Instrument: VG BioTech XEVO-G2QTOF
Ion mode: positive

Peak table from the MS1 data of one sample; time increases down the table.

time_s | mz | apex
272 | 630.219 | 4.1e2
272 | 173.133 | 3.2e2
272 | 636.240 | 3.8e2
273 | 649.201 | 7.0e2
273 | 434.120 | 5.1e2
273 | 393.185 | 3.5e2
273 | 594.308 | 4.2e2
273 | 182.986 | 3.1e2
273 | 835.283 | 4.0e2
273 | 778.253 | 4.9e2
273 | 630.207 | 3.1e2
273 | 182.984 | 3.4e2
273 | 169.977 | 4.6e2
274 | 777.246 | 6.2e2
274 | 184.987 | 3.0e2
275 | 705.254 | 3.6e2
275 | 706.234 | 4.5e2
275 | 130.965 | 4.9e2
275 | 777.258 | 6.4e2
275 | 301.071 | 4.2e2
275 | 706.221 | 3.1e2
276 | 433.108 | 4.1e2
276 | 835.275 | 6.0e2
276 | 650.226 | 3.1e2
276 | 608.291 | 5.2e2
276 | 449.120 | 3.2e2
277 | 608.280 | 5.2e2
277 | 449.106 | 4.8e2
277 | 590.280 | 3.5e2
277 | 130.008 | 4.4e2
277 | 154.990 | 2.9e2
277 | 236.143 | 3.7e2
277 | 464.135 | 3.5e2
277 | 608.302 | 3.0e2
278 | 834.284 | 5.5e2
278 | 171.993 | 3.2e2
278 | 154.989 | 3.1e2
279 | 112.021 | 2.9e2
279 | 423.109 | 3.6e2
279 | 119.085 | 5.0e2
279 | 130.007 | 3.9e2
279 | 834.270 | 3.4e2
280 | 777.253 | 4.3e2
280 | 631.204 | 3.0e2
280 | 581.206 | 3.4e2
280 | 649.211 | 6.3e2
280 | 110.020 | 5.4e2
280 | 649.222 | 4.1e2
280 | 463.125 | 2.9e2
280 | 634.220 | 7.7e2
280 | 186.957 | 3.3e2
281 | 154.990 | 3.1e2
281 | 128.948 | 4.2e2
283 | 834.289 | 3.6e2
283 | 163.038 | 3.1e2
283 | 130.966 | 5.7e2
283 | 186.953 | 3.9e2
283 | 535.213 | 3.2e2
283 | 834.277 | 7.0e2
283 | 545.198 | 3.2e2
284 | 819.271 | 7.9e2
284 | 186.957 | 4.3e2
284 | 154.991 | 2.9e2
285 | 820.272 | 5.7e2
285 | 186.959 | 3.9e2
285 | 692.225 | 3.4e2
285 | 834.254 | 3.5e2
285 | 632.223 | 5.1e2
285 | 110.020 | 5.0e2
285 | 877.781 | 4.3e2
285 | 634.236 | 6.7e2
285 | 630.201 | 3.2e2
286 | 820.295 | 7.8e2
286 | 457.202 | 3.7e2
286 | 191.144 | 3.1e2
287 | 237.149 | 3.3e2
287 | 433.114 | 3.8e2
287 | 565.228 | 2.9e2
287 | 634.236 | 5.6e2
287 | 186.956 | 3.9e2
287 | 199.986 | 3.2e2
287 | 169.975 | 4.8e2
288 | 565.207 | 6.0e2
288 | 130.965 | 4.6e2
288 | 651.223 | 4.7e2
288 | 836.288 | 5.8e2
288 | 662.259 | 4.7e2
288 | 777.251 | 4.5e2
288 | 662.245 | 5.8e2
289 | 690.219 | 4.0e2
289 | 763.271 | 4.0e2
289 | 820.273 | 3.0e2
290 | 128.951 | 4.6e2
290 | 762.242 | 4.4e2
290 | 690.230 | 3.9e2
290 | 690.208 | 3.2e2
290 | 186.957 | 4.2e2
290 | 125.095 | 3.1e2
290 | 691.222 | 3.2e2
291 | 130.965 | 4.4e2
291 | 690.230 | 4.9e2
291 | 169.977 | 5.6e2
291 | 143.039 | 3.6e2
292 | 819.275 | 7.7e2
292 | 779.239 | 3.2e2
292 | 835.304 | 3.7e2
292 | 184.985 | 3.0e2
292 | 650.212 | 7.6e2
292 | 449.118 | 2.9e2
293 | 553.248 | 4.1e2
293 | 835.287 | 4.0e2
293 | 143.040 | 3.2e2
294 | 169.978 | 5.0e2
294 | 191.140 | 4.4e2
295 | 780.268 | 3.2e2
295 | 169.977 | 4.9e2
295 | 834.294 | 4.3e2
295 | 818.273 | 3.1e2
295 | 158.004 | 7.0e2
295 | 505.206 | 3.3e2
296 | 457.203 | 3.3e2
296 | 439.192 | 4.8e2
296 | 130.963 | 4.3e2
296 | 130.008 | 3.9e2
296 | 191.143 | 7.4e2
296 | 439.196 | 4.5e2
297 | 449.106 | 4.1e2
297 | 834.296 | 3.3e2
297 | 778.265 | 4.0e2
297 | 778.251 | 3.2e2
298 | 835.285 | 4.1e2
298 | 186.955 | 4.6e2
299 | 130.004 | 3.3e2
299 | 130.011 | 2.9e2
299 | 154.990 | 3.3e2
299 | 834.283 | 5.5e2
299 | 777.259 | 3.4e2
300 | 143.039 | 3.3e2
300 | 112.018 | 4.6e2
300 | 130.966 | 3.8e2
300 | 627.182 | 3.3e2
301 | 163.039 | 2.9e2
301 | 130.007 | 4.1e2
301 | 128.954 | 3.4e2
302 | 110.020 | 5.0e2
302 | 128.950 | 3.4e2
302 | 186.955 | 3.8e2
303 | 130.964 | 2.9e2
303 | 529.204 | 3.1e2
303 | 491.165 | 4.8e2
304 | 1250.322 | 4.0e2
304 | 546.207 | 3.6e2
304 | 1169.356 | 7.3e2
304 | 763.136 | 5.3e2
304 | 529.187 | 5.1e2
304 | 648.167 | 3.9e2
304 | 546.199 | 4.3e2
305 | 648.181 | 3.6e2
305 | 1151.346 | 6.9e2
305 | 666.189 | 4.4e2
305 | 1249.296 | 7.1e2
305 | 761.131 | 3.8e2
305 | 481.193 | 3.6e2
305 | 1169.379 | 3.5e2
305 | 589.140 | 4.2e2
305 | 765.124 | 3.6e2
305 | 511.184 | 5.7e2
306 | 1169.337 | 4.4e2
306 | 1249.314 | 6.7e2
306 | 546.219 | 3.4e2
306 | 627.177 | 6.0e2
306 | 546.200 | 5.2e2
306 | 441.299 | 3.2e2
306 | 191.143 | 6.6e2
306 | 610.152 | 4.5e2
306 | 511.194 | 3.1e2
306 | 169.977 | 3.4e2
307 | 158.003 | 4.2e2
307 | 725.386 | 3.5e2
307 | 191.141 | 5.3e2
307 | 529.187 | 4.2e2
307 | 1256.373 | 3.4e2
307 | 511.186 | 3.1e2
307 | 627.172 | 5.5e2
307 | 158.000 | 4.2e2
308 | 609.138 | 5.6e2
308 | 130.966 | 3.0e2
308 | 613.199 | 7.5e2
308 | 491.157 | 2.9e2
308 | 110.019 | 3.5e2
308 | 128.951 | 3.2e2
309 | 254.154 | 5.0e2
309 | 545.194 | 4.2e2
309 | 763.129 | 3.3e2
309 | 613.192 | 7.5e2
309 | 819.288 | 4.8e2
310 | 649.189 | 3.3e2
310 | 590.149 | 3.1e2
310 | 482.187 | 5.3e2
310 | 663.114 | 3.9e2
310 | 565.183 | 3.9e2
310 | 819.293 | 6.8e2
311 | 649.182 | 7.8e2
311 | 314.138 | 5.5e2
311 | 633.213 | 4.6e2
311 | 820.274 | 3.0e2
311 | 649.171 | 7.9e2
311 | 642.186 | 7.0e2
311 | 819.278 | 7.8e2
311 | 511.186 | 7.6e2
311 | 527.185 | 3.1e2
311 | 665.275 | 3.0e2
311 | 609.148 | 6.0e2
311 | 1017.354 | 5.1e2
311 | 598.237 | 2.9e2
311 | 537.218 | 4.0e2
311 | 581.197 | 3.5e2
312 | 626.263 | 3.4e2
312 | 186.956 | 3.1e2
312 | 724.357 | 4.9e2
312 | 663.109 | 4.8e2
312 | 724.372 | 4.2e2
312 | 1017.367 | 3.0e2
312 | 724.344 | 4.1e2
312 | 439.277 | 3.6e2
314 | 158.002 | 6.3e2
314 | 112.019 | 3.8e2
314 | 481.194 | 4.4e2
315 | 611.166 | 3.4e2
315 | 492.172 | 3.2e2
315 | 611.183 | 3.8e2
315 | 110.020 | 3.8e2
315 | 169.976 | 3.5e2
315 | 112.017 | 4.9e2
315 | 642.189 | 5.5e2
316 | 158.005 | 4.8e2
316 | 128.951 | 3.6e2
316 | 597.202 | 7.0e2
317 | 597.192 | 6.3e2
317 | 1017.350 | 3.4e2
318 | 819.267 | 3.6e2
318 | 573.151 | 3.1e2
318 | 594.158 | 7.0e2
318 | 484.214 | 4.3e2
318 | 747.149 | 4.1e2
318 | 818.266 | 7.0e2
318 | 467.175 | 4.1e2
318 | 747.128 | 3.2e2
318 | 594.170 | 7.2e2
319 | 467.184 | 3.9e2
319 | 819.286 | 2.9e2
319 | 1218.309 | 4.0e2
319 | 632.179 | 3.9e2
319 | 449.191 | 3.2e2
319 | 1139.397 | 5.1e2
319 | 1217.331 | 6.4e2
319 | 1119.321 | 3.3e2
319 | 1140.372 | 4.0e2
320 | 1119.343 | 7.3e2
320 | 466.195 | 6.7e2
320 | 475.174 | 4.5e2
320 | 749.135 | 4.3e2
320 | 449.197 | 4.7e2
320 | 221.152 | 3.0e2
320 | 612.158 | 3.0e2
320 | 632.179 | 5.2e2
320 | 513.202 | 4.8e2
320 | 1217.292 | 3.7e2
320 | 1120.372 | 3.4e2
320 | 749.120 | 3.5e2
320 | 484.197 | 6.0e2
320 | 747.140 | 5.9e2
320 | 1120.353 | 3.6e2
320 | 1140.350 | 3.6e2
320 | 495.202 | 3.1e2
321 | 475.168 | 4.8e2
321 | 573.145 | 4.5e2
321 | 158.002 | 3.9e2
321 | 737.340 | 5.0e2
321 | 573.150 | 3.5e2
321 | 745.138 | 3.1e2
321 | 453.271 | 4.2e2
321 | 1139.389 | 7.0e2
321 | 513.204 | 3.2e2
322 | 484.200 | 4.3e2
322 | 594.146 | 4.7e2
322 | 610.180 | 7.4e2
322 | 169.978 | 3.2e2
322 | 761.250 | 4.1e2
323 | 593.172 | 5.1e2
323 | 509.180 | 4.6e2
323 | 155.104 | 3.1e2
323 | 130.965 | 3.0e2
323 | 449.192 | 3.0e2
323 | 185.153 | 6.2e2
323 | 509.174 | 3.2e2
323 | 484.206 | 3.2e2
324 | 130.968 | 4.0e2
324 | 167.142 | 3.9e2
324 | 463.198 | 3.2e2
324 | 650.185 | 3.4e2
324 | 155.105 | 3.1e2
324 | 128.951 | 3.6e2
324 | 158.002 | 6.6e2
325 | 593.155 | 4.8e2
325 | 169.975 | 4.2e2
325 | 110.019 | 4.0e2
325 | 442.265 | 3.5e2
325 | 112.018 | 4.7e2
325 | 579.188 | 4.9e2
326 | 503.211 | 3.4e2
326 | 130.008 | 3.5e2
326 | 155.109 | 3.5e2
326 | 567.224 | 3.4e2
326 | 567.213 | 7.2e2
326 | 169.980 | 3.8e2
327 | 295.097 | 4.4e2
327 | 607.142 | 3.3e2
327 | 488.201 | 3.0e2
327 | 186.957 | 3.0e2
328 | 567.206 | 5.7e2
328 | 579.203 | 3.7e2
328 | 467.259 | 4.8e2
328 | 510.174 | 3.7e2
328 | 137.131 | 7.1e2
328 | 366.026 | 4.5e2
328 | 295.100 | 6.2e2
328 | 494.298 | 5.1e2
328 | 186.959 | 3.2e2
328 | 639.196 | 5.4e2
328 | 591.165 | 3.9e2
328 | 366.024 | 5.0e2
328 | 309.011 | 3.5e2
329 | 185.154 | 3.6e2
329 | 169.085 | 3.0e2
329 | 169.977 | 3.2e2
329 | 555.143 | 3.3e2
330 | 607.147 | 5.6e2
330 | 1151.356 | 6.4e2
330 | 593.170 | 7.0e2
331 | 547.201 | 4.5e2
331 | 499.187 | 3.4e2
331 | 763.126 | 5.8e2
331 | 1249.340 | 3.7e2
331 | 1169.308 | 3.1e2
331 | 511.198 | 3.3e2
331 | 567.209 | 2.9e2
331 | 499.197 | 7.4e2
331 | 765.124 | 3.8e2
331 | 567.218 | 3.5e2
331 | 511.178 | 3.4e2
332 | 667.192 | 6.5e2
332 | 568.202 | 4.2e2
332 | 1171.377 | 3.1e2
332 | 1170.391 | 3.6e2
332 | 628.162 | 4.5e2
332 | 568.223 | 7.6e2
332 | 1053.368 | 7.3e2
332 | 763.134 | 5.8e2
332 | 1071.388 | 5.1e2
332 | 1153.362 | 6.9e2
333 | 1290.329 | 3.0e2
333 | 1054.383 | 4.1e2
333 | 667.190 | 6.9e2
333 | 737.117 | 3.0e2
333 | 525.271 | 3.2e2
333 | 1053.357 | 5.8e2
333 | 630.273 | 4.7e2
333 | 621.202 | 4.2e2
333 | 627.179 | 7.0e2
333 | 547.206 | 5.7e2
333 | 763.151 | 4.3e2
333 | 530.201 | 3.9e2
334 | 569.225 | 3.5e2
334 | 761.133 | 3.4e2
334 | 499.202 | 6.0e2
334 | 500.195 | 4.3e2
334 | 1169.373 | 5.4e2
334 | 481.191 | 3.4e2
334 | 1153.303 | 2.9e2
334 | 609.158 | 3.7e2
334 | 500.204 | 3.0e2
335 | 163.036 | 2.9e2
335 | 510.181 | 7.4e2
335 | 763.128 | 6.8e2
335 | 568.217 | 4.1e2
335 | 1151.367 | 6.7e2
335 | 630.274 | 2.9e2
336 | 666.166 | 3.9e2
336 | 546.218 | 5.8e2
336 | 568.211 | 3.4e2
336 | 1169.364 | 4.0e2
336 | 158.003 | 3.9e2
336 | 609.147 | 3.1e2
337 | 499.204 | 3.1e2
337 | 579.200 | 3.0e2
337 | 565.218 | 3.2e2
337 | 608.142 | 4.4e2
337 | 169.086 | 3.5e2
337 | 529.203 | 4.8e2
